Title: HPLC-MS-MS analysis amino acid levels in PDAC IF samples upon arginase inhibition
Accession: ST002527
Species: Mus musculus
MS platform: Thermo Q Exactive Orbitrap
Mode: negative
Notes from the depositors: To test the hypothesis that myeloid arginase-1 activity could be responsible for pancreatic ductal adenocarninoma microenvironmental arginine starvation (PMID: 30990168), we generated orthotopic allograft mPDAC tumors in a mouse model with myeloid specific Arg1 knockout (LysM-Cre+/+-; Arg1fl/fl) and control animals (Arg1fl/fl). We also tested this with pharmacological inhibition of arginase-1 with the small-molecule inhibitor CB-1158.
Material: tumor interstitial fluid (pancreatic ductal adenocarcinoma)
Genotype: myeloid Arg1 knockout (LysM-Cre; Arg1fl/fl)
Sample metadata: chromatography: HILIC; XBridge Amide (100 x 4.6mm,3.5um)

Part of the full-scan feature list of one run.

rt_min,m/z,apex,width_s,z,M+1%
6.60,134.061,2.1e5,9,-,-
6.60,175.001,1.0e5,20,-,-
6.60,210.932,1.0e5,20,-,-
6.60,144.030,9.4e4,17,-,-
6.60,161.082,7.2e4,13,-,-
6.60,232.979,6.0e4,13,-,-
6.60,132.954,5.8e4,24,-,-
6.60,99.045,5.6e4,10,-,-
6.60,182.023,4.6e4,11,-,-
6.60,352.945,4.2e4,29,-,-
6.60,276.028,4.1e4,7,-,-
6.60,188.020,4.0e4,14,-,-
6.60,119.025,3.5e4,168,-,-
6.60,140.986,3.1e4,24,-,-
6.62,158.082,5.9e5,10,1,8
6.62,172.958,4.1e5,10,-,-
6.62,352.068,4.0e5,10,1,18
6.62,309.083,3.3e5,19,1,11
6.62,174.023,3.1e5,17,-,-
6.62,122.976,2.9e5,14,-,-
6.62,188.093,2.2e5,9,-,-
6.62,130.957,1.9e5,19,-,-
6.62,264.035,1.8e5,11,-,-
6.62,370.078,1.6e5,7,-,-
6.62,130.033,1.5e5,9,-,-
6.62,143.071,1.3e5,39,-,-
6.62,257.176,1.3e5,11,-,-
6.62,169.012,1.3e5,11,-,-
6.62,203.093,1.2e5,7,-,-
6.62,144.967,1.2e5,10,-,-
6.62,232.925,1.1e5,10,-,-
6.62,260.041,1.1e5,7,-,-
6.62,184.986,8.6e4,14,-,-
6.62,308.099,8.3e4,20,-,-
6.62,250.981,8.3e4,20,-,-
6.62,94.981,8.3e4,24,-,-
6.62,142.992,7.9e4,14,-,-
6.62,293.054,7.7e4,9,-,-
6.62,249.088,7.7e4,7,-,-
6.62,254.968,7.3e4,37,-,-
6.62,286.912,7.1e4,10,-,-
6.62,225.044,7.1e4,10,-,-
6.62,196.995,6.8e4,14,-,-
6.62,160.941,6.7e4,10,-,-
6.62,197.006,5.8e4,7,-,-
6.62,336.971,5.8e4,26,-,-
6.62,115.076,5.3e4,9,-,-
6.62,173.958,5.2e4,10,-,-
6.62,257.078,4.9e4,7,-,-
6.62,154.948,4.7e4,9,-,-
6.62,281.089,4.6e4,6,-,-
6.62,396.983,3.7e4,16,-,-
6.62,142.015,3.6e4,60,-,-
6.62,252.978,3.6e4,14,-,-
6.62,260.054,3.3e4,7,-,-
6.62,146.965,3.3e4,9,-,-
6.62,141.056,3.2e4,19,-,-
6.62,186.114,2.8e4,13,-,-
6.62,209.934,2.8e4,16,-,-
6.62,168.914,2.5e4,17,-,-
6.62,176.843,2.5e4,9,-,-
6.65,173.006,2.7e5,6,-,-
6.65,125.900,2.0e5,30,-,-
6.65,208.994,1.7e5,23,-,-
6.65,160.040,1.3e5,9,-,-
6.65,200.129,9.6e4,7,-,-
6.65,127.897,7.8e4,31,-,-
6.65,208.905,7.2e4,27,-,-
6.65,112.004,7.2e4,11,-,-
6.65,167.035,6.2e4,6,-,-
6.65,89.002,5.8e4,40,-,-
6.65,92.975,4.8e4,6,-,-
6.65,171.874,4.6e4,30,-,-
6.65,188.035,4.4e4,6,-,-
6.65,119.046,4.2e4,9,-,-
6.65,232.046,3.4e4,22,-,-
6.65,146.046,3.2e4,29,-,-
6.65,221.030,3.1e4,16,-,-
6.65,210.901,2.2e4,20,-,-
6.67,425.004,8.8e4,6,-,-
6.67,208.668,2.3e4,16,-,-
6.70,190.054,7.0e5,10,1,8
6.70,124.988,4.5e5,16,1,9
6.70,177.023,1.8e5,10,-,-
6.70,167.878,1.3e5,29,-,-
6.70,172.025,1.3e5,27,-,-
6.70,307.067,1.1e5,12,-,-
6.70,147.066,9.9e4,23,-,-
6.70,210.972,7.4e4,26,-,-
6.70,282.046,6.9e4,10,-,-
6.70,118.015,6.3e4,13,-,-
6.70,218.031,5.3e4,12,-,-
6.70,210.975,5.2e4,19,-,-
6.70,237.091,5.1e4,12,-,-
6.70,291.036,4.4e4,6,-,-
6.70,288.036,3.8e4,6,-,-
6.72,251.041,1.8e5,13,-,-
6.72,250.057,1.2e5,16,-,-
6.72,382.082,1.1e5,9,-,-
6.72,229.003,8.8e4,26,-,-
6.72,325.078,8.3e4,9,-,-
6.72,280.067,8.2e4,16,-,-
6.72,228.981,7.7e4,7,-,-
6.72,231.044,7.6e4,12,-,-
6.72,174.099,6.4e4,30,-,-
6.72,92.048,6.4e4,60,-,-
6.72,199.012,6.2e4,17,-,-
6.72,255.160,5.8e4,16,-,-
6.72,185.057,4.1e4,6,-,-
6.72,68.998,3.6e4,24,-,-
6.72,97.029,2.5e4,14,-,-
6.72,274.020,2.5e4,12,-,-
6.74,365.037,5.2e5,13,1,11
6.74,102.020,4.8e5,16,-,-
6.74,83.014,3.8e5,14,-,-
6.74,364.052,3.4e5,12,1,12
6.74,281.051,3.1e5,16,1,12
6.74,181.051,2.6e5,12,-,-
6.74,383.047,2.4e5,10,-,-
6.74,235.997,2.0e5,10,-,-
6.74,114.936,1.9e5,27,-,-
6.74,348.040,1.8e5,20,-,-
6.74,196.986,1.8e5,12,-,-
6.74,175.025,1.7e5,14,-,-
6.74,270.986,1.4e5,10,-,-
6.74,253.031,1.4e5,14,-,-
6.74,364.070,1.4e5,9,-,-
6.74,169.878,1.2e5,23,-,-
6.74,382.063,1.1e5,12,-,-
6.74,158.119,1.0e5,9,-,-
6.74,116.934,8.5e4,29,-,-
6.74,156.030,8.4e4,29,-,-
6.74,237.994,8.2e4,10,-,-
6.74,373.078,7.8e4,7,-,-
6.74,355.067,7.8e4,7,-,-
6.74,154.015,7.0e4,23,-,-
6.74,94.030,5.4e4,17,-,-
6.74,292.031,4.0e4,13,-,-
6.74,209.303,3.9e4,19,-,-
6.74,321.083,3.9e4,12,-,-
6.74,120.020,3.7e4,21,-,-
6.74,264.044,3.6e4,16,-,-
6.74,146.018,3.6e4,7,-,-
6.74,209.020,3.2e4,36,-,-
6.74,273.024,2.9e4,9,-,-
6.74,229.088,2.8e4,7,-,-
6.74,211.066,2.7e4,16,-,-
6.77,123.902,5.4e5,33,-,-
6.77,200.020,3.2e5,23,-,-
6.77,176.039,1.7e5,10,-,-
6.77,137.025,1.2e5,24,-,-
6.77,130.015,9.9e4,26,-,-
6.77,255.012,8.6e4,14,-,-
6.77,209.068,8.4e4,24,-,-
6.77,227.089,8.1e4,16,-,-
6.77,352.047,7.9e4,22,-,-
6.77,127.004,7.3e4,19,-,-
6.77,84.009,7.3e4,33,-,-
6.77,370.057,7.2e4,13,-,-
6.77,181.012,5.7e4,14,-,-
6.77,143.046,5.4e4,23,-,-
6.77,173.072,4.2e4,21,-,-
6.77,288.997,3.9e4,9,-,-
6.77,180.042,3.5e4,33,-,-
6.77,67.019,3.3e4,9,-,-
6.77,157.044,3.0e4,14,-,-
6.77,140.035,2.8e4,23,-,-
6.77,162.041,2.2e4,7,-,-
6.79,245.030,2.1e5,13,-,-
6.79,204.100,1.1e5,9,-,-
6.79,89.048,6.6e4,28,-,-
6.79,203.023,6.6e4,40,-,-
6.79,350.056,5.6e4,12,-,-
6.79,305.013,5.1e4,11,-,-
6.79,140.983,4.1e4,27,-,-
6.79,368.066,3.9e4,7,-,-
6.79,193.071,3.9e4,27,-,-
6.79,288.012,3.3e4,12,-,-
6.79,139.051,3.2e4,86,-,-
6.79,236.971,2.5e4,19,-,-
6.82,157.994,4.1e5,60,1,18
6.82,151.061,4.0e5,10,-,-
6.82,245.012,3.2e5,10,-,-
6.82,267.108,2.4e5,10,1,10
6.82,113.036,1.1e5,20,-,-
6.82,201.113,1.1e5,12,-,-
6.82,262.056,7.4e4,11,-,-
6.82,235.973,5.1e4,52,-,-
6.82,396.983,4.3e4,7,-,-
6.82,412.958,4.1e4,26,-,-
6.82,320.997,3.8e4,29,-,-
6.82,174.993,3.4e4,33,-,-
6.82,273.007,3.3e4,10,-,-
6.82,374.993,3.3e4,13,-,-
6.82,109.041,3.1e4,22,-,-
6.84,177.040,2.2e5,24,-,-
6.84,299.006,1.5e5,17,-,-
6.84,238.994,1.3e5,17,-,-
6.84,238.049,8.2e4,7,-,-
6.84,151.040,7.3e4,13,-,-
6.84,321.147,6.4e4,11,-,-
6.84,154.058,6.0e4,55,-,-
6.84,148.061,3.0e4,23,-,-
6.84,170.082,2.8e4,7,-,-
6.84,156.938,2.8e4,17,-,-
6.84,417.025,2.5e4,13,-,-
6.87,326.111,2.5e5,10,-,-
6.87,311.052,1.8e5,7,-,-
6.87,146.028,1.3e5,10,-,-
6.87,195.087,1.2e5,13,-,-
6.87,329.063,9.0e4,7,-,-
6.87,202.072,7.2e4,7,-,-
6.87,220.996,6.5e4,47,-,-
6.87,86.000,6.2e4,11,-,-
6.87,150.035,5.6e4,9,-,-
6.87,138.093,5.2e4,64,-,-
6.87,89.015,4.4e4,32,-,-
6.87,101.061,4.2e4,7,-,-
6.87,338.055,3.3e4,6,-,-
6.87,203.050,3.2e4,9,-,-
6.87,138.988,2.6e4,10,-,-
6.87,121.014,2.5e4,9,-,-
6.89,158.989,7.1e5,62,1,4
6.89,201.026,4.7e5,44,1,11
6.89,134.047,2.8e5,13,-,-
6.89,295.067,2.2e5,6,-,-
6.89,223.020,2.1e5,16,-,-
6.89,127.001,1.8e5,19,-,-
6.89,178.018,1.8e5,11,-,-
6.89,302.066,1.8e5,13,-,-
6.89,135.025,1.7e5,7,-,-
6.89,277.057,1.7e5,4,-,-
6.89,196.028,1.4e5,11,-,-
6.89,89.022,1.3e5,37,-,-
6.89,118.030,1.0e5,64,-,-
6.89,164.072,9.0e4,65,-,-
6.89,135.023,6.8e4,7,-,-
6.89,93.046,6.6e4,8,-,-
6.89,135.075,5.8e4,11,-,-
6.89,138.056,5.1e4,11,-,-
6.89,190.051,4.9e4,6,-,-
6.89,135.013,4.2e4,11,-,-
6.89,187.001,4.1e4,20,-,-
6.89,293.020,3.1e4,7,-,-
6.89,166.984,3.0e4,47,-,-
6.91,243.062,6.4e5,10,1,8
6.91,136.028,4.1e5,10,-,-
6.91,217.034,2.8e5,7,-,-
6.91,233.008,2.0e5,7,-,-
6.91,192.990,1.6e5,7,-,-
6.91,208.964,1.5e5,7,-,-
6.91,303.083,1.2e5,8,-,-
6.91,171.027,8.1e4,17,-,-
6.91,194.987,7.2e4,6,-,-
6.91,210.961,5.7e4,6,-,-
6.91,180.088,3.4e4,73,-,-
6.94,124.040,1.6e5,92,-,-
6.94,186.114,1.3e5,10,-,-
6.94,60.018,8.5e4,7,-,-
6.94,92.026,8.2e4,11,-,-
6.94,306.058,5.7e4,7,-,-
6.94,119.947,5.0e4,13,-,-
6.94,142.980,3.9e4,19,-,-
6.94,126.056,3.2e4,17,-,-
6.96,144.067,5.5e5,8,-,-
6.96,135.895,4.5e5,4,-,-
6.96,286.925,2.6e5,6,-,-
6.96,165.019,2.4e5,6,-,-
6.96,197.808,2.4e5,4,-,-
6.96,132.900,2.3e5,4,-,-
6.96,98.967,2.3e5,6,-,-
6.96,288.922,2.2e5,6,-,-
6.96,304.896,2.0e5,6,-,-
6.96,150.887,1.9e5,6,-,-
6.96,195.811,1.7e5,4,-,-
6.96,168.858,1.6e5,4,-,-
6.96,137.892,1.4e5,6,-,-
6.96,166.860,1.4e5,6,-,-
6.96,192.034,1.1e5,6,-,-
6.96,266.922,9.1e4,6,-,-
6.96,199.805,9.1e4,6,-,-
6.96,153.868,8.7e4,4,-,-
6.96,162.023,8.4e4,9,-,-
6.96,148.044,5.5e4,32,-,-
6.96,161.082,5.1e4,10,-,-
6.96,184.986,3.6e4,10,-,-
6.96,161.009,3.5e4,9,-,-
6.96,251.079,3.1e4,6,-,-
6.96,226.284,2.6e4,7,-,-
6.96,271.228,2.3e4,10,-,-
6.96,131.084,2.3e4,10,-,-
6.96,135.359,2.2e4,8,-,-
6.98,132.946,4.3e5,24,-,-
6.98,192.959,4.2e5,10,-,-
6.98,245.007,2.6e5,6,-,-
6.98,115.004,2.5e5,9,-,-
6.98,160.842,2.4e5,6,-,-
6.98,165.837,2.1e5,6,-,-
6.98,162.839,1.7e5,7,-,-
6.98,152.884,1.6e5,6,-,-
6.98,244.096,1.6e5,4,-,-
6.98,244.023,1.5e5,7,-,-
6.98,228.981,1.3e5,7,-,-
6.98,184.832,1.2e5,6,-,-
6.98,213.017,1.2e5,7,-,-
6.98,194.956,1.1e5,13,-,-
6.98,182.834,9.9e4,6,-,-
6.98,247.004,8.6e4,10,-,-
6.98,227.356,8.1e4,6,-,-
6.98,176.981,7.7e4,9,-,-
6.98,110.025,7.4e4,54,-,-
6.98,255.822,6.9e4,6,-,-
6.98,246.020,6.3e4,6,-,-
6.98,258.992,6.2e4,16,-,-
6.98,316.723,5.8e4,6,-,-
6.98,215.015,5.7e4,9,-,-
6.98,167.035,5.1e4,9,-,-
6.98,228.900,5.0e4,7,-,-
6.98,222.968,4.8e4,6,-,-
6.98,214.997,4.6e4,6,-,-
6.98,135.196,3.8e4,6,-,-
6.98,148.028,3.4e4,7,-,-
7.01,208.935,6.7e5,7,-,-
7.01,144.870,4.6e5,20,-,-
7.01,146.867,3.7e5,20,-,-
7.01,162.843,3.1e5,6,-,-
7.01,210.932,3.0e5,7,-,-
7.01,132.886,2.7e5,7,-,-
7.01,164.840,2.5e5,6,-,-
7.01,168.914,2.4e5,22,-,-
7.01,163.840,1.9e5,6,-,-
7.01,163.025,1.8e5,20,-,-
7.01,89.022,1.5e5,17,-,-
7.01,148.864,1.4e5,12,-,-
7.01,166.835,1.1e5,6,-,-
7.01,220.971,1.1e5,9,-,-
7.01,152.002,1.0e5,9,-,-
7.01,180.034,9.5e4,7,-,-
7.01,103.004,8.2e4,19,-,-
7.01,155.911,7.9e4,6,-,-
7.01,152.937,7.4e4,10,-,-
7.01,154.934,6.7e4,14,-,-
7.01,151.007,6.6e4,9,-,-
7.01,283.052,6.2e4,6,-,-
7.01,209.934,6.0e4,6,-,-
7.01,168.832,5.0e4,4,-,-
7.01,134.884,4.2e4,4,-,-
7.01,102.028,2.1e4,22,-,-
7.03,170.911,1.5e5,24,-,-
7.03,190.054,4.1e4,12,-,-
7.03,308.078,2.1e4,8,-,-
7.06,178.051,1.2e5,18,-,-
7.06,86.025,1.1e5,18,-,-
7.06,252.942,7.4e4,15,-,-
7.06,330.919,6.6e4,9,-,-
7.06,174.964,5.4e4,17,-,-
7.06,332.916,2.6e4,14,-,-
7.06,165.056,2.2e4,18,-,-
7.06,150.861,2.1e4,8,-,-
7.08,239.165,5.8e4,17,-,-
7.08,88.849,2.9e4,13,-,-
7.08,229.144,2.8e4,11,-,-
7.08,128.030,2.7e4,6,-,-
7.11,148.007,4.4e4,11,-,-
7.11,216.905,1.5e4,11,-,-
7.13,106.923,4.1e4,9,-,-
7.13,262.060,3.2e4,11,-,-
7.16,72.943,5.8e5,12,-,-
7.16,140.976,3.3e5,11,-,-
7.16,142.973,2.9e5,11,-,-
7.16,87.973,2.3e5,11,-,-
7.16,195.976,1.9e5,11,-,-
7.16,89.970,1.5e5,11,-,-
7.16,193.979,1.4e5,11,-,-
7.16,74.940,9.1e4,12,-,-
7.16,144.970,8.9e4,11,-,-
7.16,197.973,8.9e4,11,-,-
7.16,123.949,8.0e4,11,-,-
7.16,125.946,7.2e4,11,-,-
7.16,365.247,6.7e4,17,1,22
7.16,329.483,3.8e4,9,-,-
7.16,301.983,3.3e4,8,-,-
7.16,91.967,2.7e4,8,-,-
7.16,127.943,2.5e4,8,-,-
7.16,303.980,2.4e4,6,-,-
7.16,417.228,2.1e4,8,-,-
7.16,462.989,2.0e4,8,-,-
7.16,199.970,1.9e4,6,-,-
7.16,356.983,1.8e4,8,-,-
7.16,78.919,1.7e4,6,-,-
7.16,354.986,1.6e4,6,-,-
7.16,460.993,1.5e4,6,-,-
7.16,214.908,1.4e4,9,-,-
7.16,110.917,1.3e4,6,-,-
7.18,131.035,4.2e5,15,1,6
7.18,393.278,4.2e5,17,1,22
7.18,198.954,9.3e4,15,-,-
7.18,319.241,8.7e4,12,-,-
7.18,128.039,8.7e4,9,-,-
7.18,391.978,4.8e4,18,-,-
